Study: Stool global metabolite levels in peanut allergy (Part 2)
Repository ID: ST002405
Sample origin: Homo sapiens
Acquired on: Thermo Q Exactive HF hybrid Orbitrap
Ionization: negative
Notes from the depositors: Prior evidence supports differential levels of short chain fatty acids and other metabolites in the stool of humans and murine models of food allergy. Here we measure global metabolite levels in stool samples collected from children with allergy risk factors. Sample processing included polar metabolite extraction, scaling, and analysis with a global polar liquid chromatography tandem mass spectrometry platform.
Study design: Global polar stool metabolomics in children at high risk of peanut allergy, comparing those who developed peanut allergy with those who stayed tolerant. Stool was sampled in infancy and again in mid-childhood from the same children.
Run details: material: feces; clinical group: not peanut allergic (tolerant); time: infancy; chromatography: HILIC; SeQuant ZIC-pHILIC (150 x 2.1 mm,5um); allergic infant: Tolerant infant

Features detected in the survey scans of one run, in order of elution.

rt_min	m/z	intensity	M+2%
6.22	218.046	8.9e4	-
6.22	401.109	4.9e4	-
6.22	263.579	4.9e4	-
6.22	98.024	4.4e4	-
6.22	330.087	4.3e4	-
6.22	131.054	4.3e4	-
6.22	122.967	4.3e4	-
6.22	585.326	3.9e4	-
6.22	71.013	3.7e4	-
6.24	110.975	1.6e5	-
6.24	303.109	6.3e4	-
6.24	100.040	5.8e4	-
6.24	96.969	4.4e4	-
6.24	207.088	3.9e4	-
6.26	73.006	1.2e5	-
6.26	177.023	9.9e4	-
6.26	131.034	6.0e4	-
6.26	167.001	6.0e4	-
6.26	461.185	5.7e4	-
6.26	363.141	5.1e4	-
6.26	237.124	4.4e4	-
6.26	138.055	4.0e4	-
6.26	477.264	3.9e4	-
6.29	130.087	1.1e5	-
6.29	142.050	6.6e4	-
6.29	148.068	5.2e4	-
6.29	145.014	4.9e4	-
6.29	221.093	3.8e4	-
6.31	383.128	6.4e4	-
6.33	191.055	1.0e5	-
6.33	241.072	5.1e4	-
6.33	372.214	4.9e4	-
6.33	107.878	4.5e4	-
6.33	135.049	4.4e4	-
6.36	158.082	2.1e5	-
6.36	124.007	1.3e5	-
6.36	240.085	9.8e4	-
6.36	162.048	8.8e4	-
6.36	345.178	8.7e4	-
6.36	300.353	7.0e4	-
